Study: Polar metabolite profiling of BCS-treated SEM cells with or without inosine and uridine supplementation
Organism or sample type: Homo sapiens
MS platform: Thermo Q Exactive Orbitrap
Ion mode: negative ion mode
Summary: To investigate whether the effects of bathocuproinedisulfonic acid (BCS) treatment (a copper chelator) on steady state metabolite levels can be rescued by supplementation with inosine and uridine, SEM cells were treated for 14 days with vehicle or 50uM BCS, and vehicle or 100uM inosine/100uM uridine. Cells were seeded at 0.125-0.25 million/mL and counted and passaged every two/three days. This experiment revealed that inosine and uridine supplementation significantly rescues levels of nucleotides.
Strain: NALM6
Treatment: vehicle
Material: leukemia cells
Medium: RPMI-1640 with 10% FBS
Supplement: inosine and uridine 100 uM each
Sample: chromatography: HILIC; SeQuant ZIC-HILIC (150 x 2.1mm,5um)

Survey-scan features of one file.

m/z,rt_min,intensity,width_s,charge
189.041,8.99,3.2e5,17,-
494.082,8.99,3.0e5,16,-
377.053,8.99,2.5e5,16,-
128.000,8.99,2.5e5,25,-
327.034,8.99,2.3e5,35,-
142.016,8.99,1.9e5,9,-
465.069,8.99,1.9e5,27,-
276.044,8.99,1.7e5,12,-
525.089,8.99,1.5e5,8,-
112.005,8.99,1.4e5,10,-
331.048,9.01,4.7e5,15,-
471.025,9.01,3.7e5,29,-
362.041,9.01,3.6e5,28,-
487.094,9.01,2.1e5,14,-
114.057,9.01,2.0e5,35,-
297.883,9.01,1.9e5,23,-
71.014,9.03,1.2e6,8,-
339.959,9.03,7.8e5,22,-
210.029,9.03,4.0e5,10,-
313.044,9.03,2.4e5,13,-
407.043,9.03,2.4e5,22,-
359.062,9.03,2.3e5,14,-
804.092,9.03,2.1e5,12,-
202.036,9.03,1.5e5,13,-
463.053,9.03,1.2e5,9,-
223.025,9.03,1.2e5,8,-
568.129,9.03,1.1e5,14,-
529.084,9.05,5.3e5,14,1
511.074,9.05,5.1e5,15,-
311.062,9.05,3.5e5,20,-
628.058,9.05,3.5e5,13,-
426.041,9.05,2.1e5,12,-
406.043,9.05,1.3e5,18,-
260.992,9.05,1.1e5,14,-
379.006,9.06,2.1e5,16,-
143.109,9.06,1.7e5,12,-
423.022,9.06,1.3e5,7,-
164.057,9.08,1.6e6,21,1
353.053,9.08,4.1e5,20,-
78.959,9.08,3.3e5,5,-
317.015,9.08,2.3e5,9,-
191.057,9.08,2.1e5,8,-
510.077,9.08,1.4e5,10,-
265.056,9.10,1.5e6,20,-
365.053,9.10,9.9e5,15,1
335.043,9.10,6.0e5,30,-
258.038,9.10,5.4e5,12,-
295.067,9.10,4.8e5,23,-
409.008,9.10,3.2e5,30,-
212.998,9.10,1.6e5,20,-
273.038,9.10,1.4e5,9,-
381.048,9.12,1.5e6,28,-
71.014,9.12,1.4e6,6,-
175.089,9.12,3.5e5,7,-
481.039,9.12,3.0e5,16,-
381.542,9.12,2.6e5,9,-
609.084,9.12,2.4e5,15,-
567.065,9.12,1.9e5,15,-
151.995,9.12,1.7e5,10,-
148.995,9.12,1.2e5,13,-
613.142,9.14,7.4e5,15,-
345.023,9.14,6.8e5,12,-
380.052,9.14,4.1e5,17,-
202.073,9.14,3.3e5,18,-
564.964,9.14,2.9e5,10,-
129.031,9.14,2.1e5,16,-
346.056,9.14,2.0e5,22,-
192.019,9.14,1.6e5,9,-
240.052,9.14,1.1e5,7,-
168.992,9.16,7.8e5,14,-
364.057,9.16,2.9e5,20,-
379.028,9.18,1.2e6,13,-
183.971,9.18,1.0e6,24,-
227.961,9.18,9.0e5,24,-
393.037,9.18,6.5e5,28,-
559.096,9.18,4.7e5,13,1
444.016,9.18,2.7e5,17,-
408.032,9.18,2.5e5,16,-
351.038,9.18,2.4e5,18,-
820.087,9.18,1.8e5,9,-
84.009,9.18,1.5e5,31,-
289.020,9.18,1.4e5,17,-
521.058,9.18,1.3e5,13,-
338.974,9.18,1.3e5,16,-
131.000,9.20,1.0e6,10,-
88.012,9.20,9.5e5,5,-
191.038,9.20,2.6e5,15,-
113.006,9.20,2.0e5,17,-
131.027,9.20,1.9e5,29,-
381.033,9.20,1.7e5,14,-
115.042,9.20,1.5e5,8,-
355.052,9.20,1.3e5,9,-
217.016,9.22,1.0e6,27,-
291.083,9.22,7.6e5,16,-
541.085,9.22,4.1e5,31,-
89.013,9.22,2.7e5,22,-
585.076,9.22,2.4e5,17,-
84.017,9.22,2.3e5,30,-
367.974,9.22,2.2e5,23,-
539.001,9.22,2.2e5,18,-
96.009,9.22,1.6e5,31,-
566.113,9.22,1.6e5,10,-
100.988,9.22,1.6e5,15,-
168.032,9.22,1.4e5,20,-
253.050,9.24,7.6e5,12,-
73.029,9.24,7.1e5,15,-
755.079,9.24,4.7e5,13,-
422.075,9.24,4.6e5,13,-
190.950,9.24,4.3e5,17,-
146.984,9.24,3.8e5,17,-
137.037,9.24,2.3e5,25,-
380.032,9.24,2.2e5,12,-
147.020,9.24,1.8e5,14,-
584.124,9.24,1.8e5,10,-
334.046,9.24,1.6e5,22,-
422.003,9.24,1.3e5,10,-
313.004,9.24,1.3e5,9,-
425.003,9.26,1.8e6,20,-
443.013,9.26,1.5e6,21,-
617.032,9.26,8.5e5,17,1
599.019,9.26,6.0e5,18,1
520.990,9.26,5.7e5,21,-
382.965,9.26,5.2e5,31,-
539.068,9.26,4.6e5,22,-
191.090,9.26,4.3e5,24,-
586.992,9.26,4.1e5,29,-
601.035,9.26,3.1e5,17,-
191.035,9.26,2.8e5,24,-
173.027,9.26,2.2e5,27,-
129.031,9.26,2.2e5,8,-
167.046,9.26,1.9e5,18,-
235.027,9.26,1.9e5,24,-
199.171,9.26,1.5e5,20,-
423.039,9.28,1.1e6,20,-
231.051,9.28,7.3e5,12,-
502.980,9.28,5.9e5,22,-
193.036,9.28,4.4e5,42,-
557.080,9.28,3.1e5,39,-
129.014,9.28,2.9e5,32,-
583.025,9.28,2.6e5,21,-
505.031,9.28,2.4e5,23,-
653.052,9.28,2.4e5,10,-
86.025,9.28,2.2e5,32,-
439.013,9.28,2.0e5,12,-
251.018,9.28,1.8e5,25,-
90.028,9.28,1.2e5,15,-
131.000,9.30,1.3e6,16,-
152.982,9.30,9.7e5,32,-
73.029,9.30,8.9e5,14,-
166.045,9.30,7.7e5,24,-
405.029,9.30,6.3e5,18,-
343.028,9.30,4.1e5,23,-
208.047,9.30,3.8e5,23,-
619.083,9.30,3.7e5,16,-
583.060,9.30,3.5e5,14,-
216.020,9.30,2.5e5,24,-
287.041,9.30,1.5e5,9,-
281.028,9.31,3.1e5,25,-
513.090,9.31,2.2e5,39,-
139.995,9.31,2.0e5,46,-
249.025,9.31,2.0e5,27,-
101.013,9.31,1.5e5,12,-
91.022,9.31,1.4e5,6,-
161.010,9.33,6.8e5,40,-
299.038,9.33,1.9e5,12,-
487.021,9.33,1.8e5,31,-
605.002,9.33,1.8e5,25,-
137.026,9.33,1.8e5,37,-
395.083,9.33,1.7e5,9,-
441.050,9.35,1.1e6,20,1
191.028,9.35,6.2e5,18,-
635.042,9.35,5.7e5,18,-
191.032,9.35,4.4e5,18,-
479.085,9.35,3.9e5,25,-
423.058,9.35,3.8e5,38,-
461.024,9.35,3.4e5,20,-
147.080,9.35,2.9e5,9,-
147.022,9.35,2.9e5,25,-
191.005,9.35,2.7e5,18,-
430.061,9.35,2.7e5,21,-
165.038,9.35,2.1e5,13,-
235.046,9.35,1.9e5,8,-
378.085,9.35,1.6e5,20,-
142.016,9.35,1.6e5,36,-
283.067,9.35,1.4e5,16,-
317.049,9.35,1.4e5,12,-
149.035,9.37,1.1e6,24,-
129.025,9.37,5.7e5,21,-
100.012,9.37,5.6e5,20,-
140.013,9.37,4.9e5,21,-
191.093,9.37,4.3e5,14,-
147.078,9.37,3.9e5,22,-
129.059,9.37,3.6e5,17,-
213.002,9.37,3.2e5,24,-
426.006,9.37,3.2e5,22,-
190.952,9.37,2.8e5,20,-
366.068,9.37,2.3e5,32,-
351.094,9.37,2.2e5,64,-
251.041,9.37,2.2e5,12,-
128.982,9.37,1.9e5,28,-
129.011,9.37,1.7e5,24,-
288.987,9.37,1.6e5,9,-
359.062,9.37,1.3e5,8,-
601.070,9.39,5.4e5,16,-
368.008,9.39,5.1e5,13,-
361.039,9.39,4.5e5,18,-
175.019,9.39,3.6e5,30,-
94.030,9.39,1.7e5,15,-
156.031,9.39,1.5e5,34,-
177.005,9.39,1.4e5,9,-
231.028,9.39,1.3e5,6,-
147.026,9.41,5.6e5,14,-
441.069,9.41,5.3e5,42,-
129.017,9.41,5.0e5,10,-
205.000,9.41,2.5e5,58,-
113.007,9.41,2.0e5,12,-
455.084,9.41,1.8e5,10,-
615.016,9.43,3.3e5,15,-
184.026,9.43,1.9e5,21,-
394.951,9.43,1.5e5,7,-
336.327,9.43,1.4e5,9,-
440.998,9.45,1.1e6,14,1
189.022,9.45,4.1e5,19,-
504.008,9.45,4.0e5,13,-
172.026,9.45,3.1e5,35,-
294.993,9.45,2.3e5,48,-
421.040,9.45,1.8e5,16,-
183.031,9.45,1.7e5,18,-
281.051,9.45,1.6e5,12,-
399.042,9.47,1.7e6,15,1
417.052,9.47,1.2e6,14,1
228.997,9.47,5.6e5,19,-
437.018,9.47,3.8e5,12,-
633.026,9.47,2.9e5,14,-
304.982,9.47,2.2e5,13,-
439.034,9.47,1.9e5,10,-
183.008,9.47,1.5e5,14,-
131.017,9.47,1.4e5,28,-
415.036,9.49,1.6e6,12,1
119.000,9.49,4.6e5,17,-
421.024,9.49,4.0e5,16,-
602.987,9.49,3.7e5,15,-
459.008,9.49,2.1e5,10,-
382.063,9.49,1.7e5,6,-
151.995,9.49,1.6e5,27,-
440.072,9.49,1.6e5,10,-
202.008,9.49,1.5e5,14,-
96.009,9.49,1.4e5,35,-
334.046,9.49,1.4e5,26,-
260.992,9.49,1.3e5,8,-
110.026,9.51,1.0e6,145,-
493.064,9.51,2.4e5,46,-
229.012,9.51,2.0e5,23,-
233.011,9.53,6.0e5,16,-
372.003,9.53,5.8e5,24,1
422.987,9.53,2.5e5,13,-
285.025,9.53,1.9e5,14,-
520.003,9.53,1.8e5,12,-
108.005,9.53,1.4e5,29,-
199.171,9.53,1.4e5,27,-
438.982,9.53,1.4e5,10,-
311.982,9.53,1.4e5,13,-
377.072,9.53,1.2e5,29,-
136.005,9.53,1.2e5,27,-
365.073,9.53,1.1e5,9,-
363.056,9.53,8.6e4,12,-
223.025,9.55,2.0e5,19,-
174.966,9.55,1.7e5,16,-
278.060,9.55,1.6e5,13,-
469.083,9.55,1.2e5,10,-
307.007,9.56,2.1e5,13,-
174.964,9.56,1.9e5,31,-
114.021,9.56,1.7e5,65,-
232.046,9.56,1.2e5,5,-
467.045,9.56,9.6e4,14,-
294.083,9.58,2.8e5,28,-
379.007,9.58,1.5e5,26,-
531.083,9.58,1.4e5,7,-
205.036,9.58,1.2e5,15,-
213.977,9.58,8.4e4,8,-
201.005,9.60,1.6e6,22,-
88.988,9.60,7.7e5,68,-
453.993,9.60,5.5e5,12,-
154.982,9.60,3.3e5,21,-
279.036,9.60,3.2e5,14,-
288.996,9.60,2.8e5,16,-
275.013,9.60,1.8e5,30,-
241.036,9.60,1.3e5,8,-
227.202,9.60,1.1e5,15,-
322.044,9.60,1.1e5,6,-
469.061,9.60,9.0e4,8,-
173.047,9.60,8.3e4,6,-
407.083,9.62,2.9e5,31,-
359.026,9.62,1.5e5,28,-
155.019,9.62,1.1e5,13,-
431.083,9.62,1.1e5,15,-
207.031,9.62,1.0e5,5,-
151.982,9.62,9.6e4,8,-
276.072,9.62,8.2e4,6,-
103.004,9.64,1.2e6,14,-
259.022,9.64,9.7e5,24,-
78.959,9.64,4.1e5,12,-
295.885,9.64,2.1e5,30,-
381.981,9.64,2.0e5,41,-
291.036,9.64,1.9e5,36,-
201.022,9.64,1.5e5,28,-
235.046,9.64,1.4e5,23,-
555.065,9.64,1.3e5,22,-
511.963,9.64,1.2e5,10,-
458.040,9.64,1.1e5,10,-
144.032,9.64,1.0e5,12,-
394.992,9.64,1.0e5,13,-
203.021,9.64,1.0e5,9,-
182.994,9.64,9.9e4,13,-
100.040,9.66,8.0e5,50,-
382.051,9.66,1.8e5,24,-
369.987,9.66,1.6e5,17,-
492.941,9.66,1.4e5,24,-
248.973,9.66,1.2e5,20,-
151.005,9.66,9.7e4,10,-
155.036,9.66,7.9e4,9,-
578.960,9.68,1.5e6,31,-
116.037,9.68,2.2e5,75,-
200.975,9.68,1.6e5,19,-
489.993,9.68,1.4e5,26,-
276.987,9.68,1.1e5,20,-
130.089,9.68,9.7e4,22,-
324.066,9.70,2.0e5,50,-
183.014,9.70,1.7e5,30,-
238.979,9.70,1.7e5,36,-
266.981,9.70,1.5e5,14,-
221.031,9.70,1.2e5,16,-
483.080,9.70,9.8e4,23,-
260.026,9.70,8.6e4,12,-
394.031,9.72,1.3e6,14,-
71.014,9.72,8.3e5,5,-
369.031,9.72,3.7e5,13,-
133.010,9.72,3.3e5,8,-
382.550,9.72,1.5e5,10,-
509.059,9.72,1.5e5,24,-
349.040,9.72,1.4e5,15,-
288.975,9.72,1.1e5,31,-
154.001,9.72,8.7e4,23,-
206.031,9.72,8.5e4,15,-
376.021,9.74,1.5e6,14,-
337.041,9.74,9.4e5,16,1
316.036,9.74,4.3e5,14,-
133.020,9.74,4.0e5,12,-
321.027,9.74,3.0e5,20,-
159.012,9.74,2.8e5,14,-
203.001,9.74,2.6e5,13,-
133.057,9.74,2.4e5,6,-
198.987,9.74,2.0e5,34,-
133.022,9.74,1.9e5,15,-
289.037,9.74,1.7e5,9,-
465.069,9.74,1.6e5,29,-
81.046,9.74,1.4e5,21,-
366.997,9.74,1.3e5,10,-
137.037,9.74,1.2e5,13,-
221.067,9.74,1.1e5,13,-
121.042,9.74,1.1e5,15,-
115.041,9.74,1.1e5,22,-
291.008,9.74,1.0e5,13,-
85.004,9.74,9.9e4,12,-
363.026,9.74,9.9e4,9,-
367.070,9.74,8.2e4,22,-
156.014,9.74,7.0e4,6,-
247.027,9.76,2.9e5,10,-
304.036,9.76,2.2e5,13,-
308.992,9.76,1.8e5,10,-
410.987,9.76,1.6e5,10,-
437.074,9.76,1.5e5,20,-
440.073,9.76,1.1e5,15,-
479.048,9.76,1.1e5,15,-
866.128,9.76,1.0e5,8,-
231.015,9.76,1.0e5,20,-
318.015,9.78,1.4e6,10,-
350.041,9.78,1.2e6,12,-
332.031,9.78,1.2e6,12,-
274.025,9.78,1.0e6,9,-
360.026,9.78,6.1e5,15,-
309.046,9.78,5.1e5,21,-
277.037,9.78,3.1e5,15,-
451.051,9.78,1.7e5,23,-
205.160,9.78,1.5e5,24,-
445.053,9.78,1.3e5,13,-
463.072,9.78,1.2e5,15,-
197.997,9.78,1.1e5,14,-
317.032,9.80,1.6e6,13,1
71.014,9.80,9.3e5,19,-
305.032,9.80,9.2e5,14,1
362.005,9.80,6.8e5,10,-
335.976,9.80,2.5e5,26,-
397.032,9.80,2.2e5,16,-
297.883,9.80,1.7e5,27,-
287.041,9.80,1.3e5,19,-
527.069,9.80,1.1e5,14,-
397.080,9.80,1.0e5,7,-
491.048,9.80,1.0e5,12,-
352.982,9.80,1.0e5,10,-
